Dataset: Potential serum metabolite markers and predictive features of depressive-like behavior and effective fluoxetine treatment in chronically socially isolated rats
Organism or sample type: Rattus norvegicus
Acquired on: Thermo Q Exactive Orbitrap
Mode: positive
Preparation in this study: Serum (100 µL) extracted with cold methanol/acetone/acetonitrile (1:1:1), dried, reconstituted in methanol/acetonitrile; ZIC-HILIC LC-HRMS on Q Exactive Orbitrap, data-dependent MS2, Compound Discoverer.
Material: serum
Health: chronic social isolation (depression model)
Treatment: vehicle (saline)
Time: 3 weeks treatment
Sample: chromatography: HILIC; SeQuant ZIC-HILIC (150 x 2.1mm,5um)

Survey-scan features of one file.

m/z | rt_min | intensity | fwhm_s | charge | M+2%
187.0961 | 7.26 | 2.2e5 | 13 | - | -
154.0608 | 7.26 | 1.6e5 | 13 | - | -
61.5414 | 7.26 | 1.5e5 | 13 | - | -
354.2265 | 7.26 | 1.4e5 | 13 | - | -
772.5821 | 7.26 | 1.4e5 | 17 | - | -
883.5301 | 7.26 | 1.2e5 | 23 | 1 | -
85.0276 | 7.26 | 1.2e5 | 13 | - | -
203.1175 | 7.26 | 1.0e5 | 13 | - | -
192.0685 | 7.26 | 8.5e4 | 13 | - | -
168.1380 | 7.26 | 7.6e4 | 20 | - | -
233.1280 | 7.26 | 4.0e4 | 13 | - | -
800.5392 | 7.26 | 3.5e4 | 13 | - | -
312.1103 | 7.31 | 1.3e6 | 17 | 1 | -
266.1380 | 7.31 | 8.1e5 | 13 | - | -
99.0803 | 7.31 | 4.9e5 | 13 | - | -
318.1243 | 7.31 | 1.4e5 | 17 | - | -
124.0755 | 7.31 | 9.8e4 | 30 | - | -
170.0810 | 7.31 | 8.4e4 | 43 | - | -
117.1035 | 7.31 | 7.8e4 | 20 | - | -
174.1235 | 7.37 | 1.2e6 | 17 | 1 | -
244.1538 | 7.37 | 1.1e6 | 13 | - | -
280.1536 | 7.37 | 6.2e5 | 13 | - | -
267.1447 | 7.37 | 4.5e5 | 13 | - | -
388.3049 | 7.37 | 2.0e5 | 13 | - | -
328.2110 | 7.37 | 1.8e5 | 13 | - | -
518.3162 | 7.37 | 1.7e5 | 27 | 2 | -
299.1382 | 7.37 | 1.2e5 | 20 | - | -
213.9826 | 7.37 | 7.0e4 | 30 | - | -
196.0966 | 7.37 | 5.5e4 | 17 | - | -
166.0530 | 7.42 | 5.9e5 | 13 | - | -
224.0947 | 7.42 | 5.0e5 | 13 | - | -
174.1122 | 7.42 | 4.8e5 | 13 | - | -
364.1380 | 7.42 | 4.6e5 | 17 | 1 | -
146.0598 | 7.42 | 3.2e5 | 13 | - | -
88.0756 | 7.42 | 3.2e5 | 66 | - | -
186.1485 | 7.42 | 2.4e5 | 13 | - | -
126.0218 | 7.42 | 9.8e4 | 17 | - | -
833.5143 | 7.42 | 9.1e4 | 20 | - | -
256.2991 | 7.42 | 7.4e4 | 136 | - | -
119.0895 | 7.42 | 6.5e4 | 70 | - | -
183.9884 | 7.42 | 6.4e4 | 46 | - | -
123.0803 | 7.42 | 3.5e4 | 26 | - | -
144.9819 | 7.48 | 1.4e6 | 53 | - | -
812.5418 | 7.48 | 1.1e6 | 13 | 1 | 15
316.2110 | 7.48 | 4.5e5 | 13 | - | -
118.1224 | 7.48 | 4.4e5 | 20 | - | -
256.1091 | 7.48 | 3.3e5 | 20 | 1 | -
540.3297 | 7.48 | 3.1e5 | 23 | 2 | -
223.0517 | 7.48 | 2.0e5 | 17 | - | -
360.2733 | 7.48 | 1.9e5 | 13 | - | -
174.1486 | 7.48 | 1.4e5 | 13 | - | -
83.0399 | 7.48 | 1.3e5 | 73 | - | -
125.0708 | 7.48 | 1.2e5 | 33 | - | -
362.2763 | 7.48 | 1.1e5 | 26 | - | -
111.0201 | 7.48 | 8.7e4 | 66 | - | -
170.1173 | 7.48 | 8.6e4 | 60 | - | -
224.1276 | 7.48 | 7.7e4 | 13 | - | -
202.0893 | 7.48 | 7.4e4 | 53 | - | -
129.1021 | 7.48 | 7.4e4 | 63 | - | -
138.0912 | 7.48 | 6.3e4 | 63 | - | -
367.3389 | 7.48 | 5.9e4 | 40 | - | -
109.0759 | 7.48 | 5.0e4 | 17 | - | -
135.0914 | 7.48 | 4.7e4 | 13 | - | -
67.0292 | 7.48 | 4.7e4 | 80 | - | -
251.1845 | 7.48 | 4.1e4 | 33 | - | -
143.0812 | 7.48 | 4.0e4 | 20 | - | -
129.1384 | 7.48 | 3.8e4 | 30 | - | -
101.0725 | 7.48 | 3.5e4 | 23 | - | -
128.0816 | 7.48 | 3.3e4 | 40 | - | -
84.0806 | 7.54 | 1.5e6 | 53 | 1 | -
441.2391 | 7.54 | 5.6e5 | 20 | 1 | -
335.0211 | 7.54 | 5.3e5 | 17 | - | -
431.0963 | 7.54 | 5.1e5 | 10 | - | -
233.1514 | 7.54 | 4.2e5 | 13 | - | -
85.0281 | 7.54 | 3.3e5 | 13 | - | -
287.2362 | 7.54 | 3.2e5 | 20 | 1 | -
361.2727 | 7.54 | 2.5e5 | 36 | - | -
83.0685 | 7.54 | 2.4e5 | 13 | - | -
99.0915 | 7.54 | 2.0e5 | 13 | - | -
181.9879 | 7.54 | 1.6e5 | 33 | - | -
162.1122 | 7.54 | 1.2e5 | 20 | - | -
70.0651 | 7.54 | 1.2e5 | 116 | - | -
496.3023 | 7.54 | 1.1e5 | 13 | - | -
269.2257 | 7.54 | 1.0e5 | 17 | - | -
500.2761 | 7.54 | 8.6e4 | 13 | - | -
154.0860 | 7.54 | 8.3e4 | 23 | - | -
153.1020 | 7.54 | 7.9e4 | 43 | - | -
132.5311 | 7.54 | 7.6e4 | 73 | - | -
83.0772 | 7.54 | 6.0e4 | 56 | - | -
137.9982 | 7.54 | 5.2e4 | 30 | - | -
391.2834 | 7.54 | 4.9e4 | 60 | - | -
168.1228 | 7.54 | 3.9e4 | 33 | - | -
371.3146 | 7.54 | 3.5e4 | 40 | - | -
105.0446 | 7.54 | 3.5e4 | 63 | - | -
108.0807 | 7.54 | 3.0e4 | 27 | - | -
356.2422 | 7.59 | 1.4e6 | 13 | - | -
102.0912 | 7.59 | 1.1e6 | 16 | - | -
414.9779 | 7.59 | 5.1e5 | 17 | - | -
337.2728 | 7.59 | 4.6e5 | 20 | 1 | -
114.0912 | 7.59 | 2.2e5 | 159 | - | -
356.1331 | 7.59 | 2.1e5 | 13 | - | -
184.1329 | 7.59 | 2.1e5 | 17 | - | -
255.0646 | 7.59 | 1.9e5 | 13 | - | -
195.1225 | 7.59 | 1.7e5 | 66 | - | -
284.3303 | 7.59 | 1.5e5 | 126 | - | -
454.2927 | 7.59 | 1.2e5 | 16 | - | -
343.3393 | 7.59 | 1.1e5 | 40 | - | -
481.2317 | 7.59 | 1.1e5 | 20 | - | -
210.1121 | 7.59 | 9.3e4 | 26 | - | -
263.2364 | 7.59 | 9.1e4 | 13 | - | -
173.0203 | 7.59 | 8.2e4 | 16 | - | -
151.0963 | 7.59 | 7.9e4 | 60 | - | -
790.5549 | 7.59 | 7.9e4 | 20 | - | -
788.5407 | 7.59 | 7.6e4 | 13 | - | -
169.0968 | 7.59 | 7.2e4 | 27 | - | -
130.0609 | 7.59 | 6.5e4 | 33 | - | -
223.9878 | 7.59 | 6.3e4 | 67 | - | -
153.0657 | 7.59 | 5.7e4 | 60 | - | -
83.0445 | 7.59 | 4.9e4 | 159 | - | -
87.0551 | 7.59 | 3.2e4 | 27 | - | -
298.3461 | 7.59 | 3.1e4 | 30 | - | -
319.1645 | 7.64 | 1.6e6 | 13 | - | -
83.0580 | 7.64 | 1.3e6 | 13 | - | -
110.0199 | 7.64 | 1.2e6 | 63 | - | -
452.2763 | 7.64 | 9.6e5 | 20 | 1 | -
435.2497 | 7.64 | 9.2e5 | 20 | 1 | -
417.2392 | 7.64 | 5.3e5 | 20 | 1 | -
130.1589 | 7.64 | 5.0e5 | 66 | - | -
156.0653 | 7.64 | 3.5e5 | 26 | - | -
79.0290 | 7.64 | 3.4e5 | 159 | - | -
200.1278 | 7.64 | 3.1e5 | 16 | - | -
83.0653 | 7.64 | 2.9e5 | 13 | - | -
332.2437 | 7.64 | 2.8e5 | 13 | - | -
194.1172 | 7.64 | 2.5e5 | 20 | - | -
171.1489 | 7.64 | 2.0e5 | 67 | - | -
190.1434 | 7.64 | 2.0e5 | 13 | - | -
428.2763 | 7.64 | 1.8e5 | 16 | - | -
140.0105 | 7.64 | 1.8e5 | 20 | - | -
150.0548 | 7.64 | 1.6e5 | 33 | - | -
313.2729 | 7.64 | 1.4e5 | 20 | - | -
109.5214 | 7.64 | 1.2e5 | 70 | - | -
180.1017 | 7.64 | 1.2e5 | 50 | - | -
152.0703 | 7.64 | 1.1e5 | 40 | - | -
437.2664 | 7.64 | 1.0e5 | 16 | - | -
302.1954 | 7.64 | 1.0e5 | 23 | - | -
98.9840 | 7.64 | 9.8e4 | 30 | - | -
171.1377 | 7.64 | 8.3e4 | 63 | - | -
172.1329 | 7.64 | 7.0e4 | 33 | - | -
456.3082 | 7.64 | 6.3e4 | 13 | - | -
421.2704 | 7.64 | 6.2e4 | 16 | - | -
226.1071 | 7.64 | 6.0e4 | 20 | - | -
125.1071 | 7.64 | 5.8e4 | 50 | - | -
117.0738 | 7.64 | 5.6e4 | 26 | - | -
155.0100 | 7.64 | 4.4e4 | 26 | - | -
115.0752 | 7.64 | 4.1e4 | 46 | - | -
85.0395 | 7.64 | 3.7e4 | 40 | - | -
338.3409 | 7.64 | 3.5e4 | 50 | - | -
222.0969 | 7.70 | 1.2e6 | 10 | - | -
74.0964 | 7.70 | 1.1e6 | 56 | - | -
123.0551 | 7.70 | 8.0e5 | 43 | 1 | -
144.0653 | 7.70 | 6.4e5 | 13 | - | -
128.0704 | 7.70 | 5.5e5 | 13 | - | -
393.2392 | 7.70 | 3.3e5 | 16 | 1 | -
156.1017 | 7.70 | 3.2e5 | 13 | - | -
123.0853 | 7.70 | 2.8e5 | 60 | - | -
158.1538 | 7.70 | 2.5e5 | 13 | - | -
122.0268 | 7.70 | 2.3e5 | 60 | - | -
141.1133 | 7.70 | 2.0e5 | 57 | - | -
259.9298 | 7.70 | 1.9e5 | 16 | - | -
257.9318 | 7.70 | 1.8e5 | 13 | - | -
168.0652 | 7.70 | 1.7e5 | 20 | - | -
127.0864 | 7.70 | 1.7e5 | 26 | - | -
124.0392 | 7.70 | 1.3e5 | 60 | - | -
457.2332 | 7.70 | 1.3e5 | 16 | - | -
94.0650 | 7.70 | 1.2e5 | 13 | - | -
216.9054 | 7.70 | 1.0e5 | 13 | - | -
126.0660 | 7.70 | 9.4e4 | 16 | - | -
110.5216 | 7.70 | 9.1e4 | 50 | - | -
112.0755 | 7.70 | 8.2e4 | 60 | - | -
220.0999 | 7.70 | 7.3e4 | 23 | - | -
142.0861 | 7.70 | 7.1e4 | 23 | - | -
419.2552 | 7.70 | 6.9e4 | 16 | - | -
114.0549 | 7.70 | 6.4e4 | 36 | - | -
79.0415 | 7.70 | 5.6e4 | 149 | - | -
133.0621 | 7.70 | 5.1e4 | 60 | - | -
111.0916 | 7.70 | 4.5e4 | 50 | - | -
281.1491 | 7.70 | 4.1e4 | 30 | - | -
274.1643 | 7.70 | 4.0e4 | 40 | - | -
199.1802 | 7.70 | 3.6e4 | 36 | - | -
145.1082 | 7.70 | 3.1e4 | 36 | - | -
186.0759 | 7.75 | 9.2e5 | 10 | - | -
138.0548 | 7.75 | 7.5e5 | 10 | - | -
311.1595 | 7.75 | 4.2e5 | 16 | - | -
101.0789 | 7.75 | 4.1e5 | 63 | - | -
102.1276 | 7.75 | 3.5e5 | 67 | - | -
562.3421 | 7.75 | 3.2e5 | 30 | 2 | -
73.0760 | 7.75 | 3.1e5 | 13 | - | -
126.0548 | 7.75 | 2.4e5 | 16 | - | -
182.0480 | 7.75 | 2.0e5 | 13 | - | -
69.0447 | 7.75 | 1.6e5 | 43 | - | -
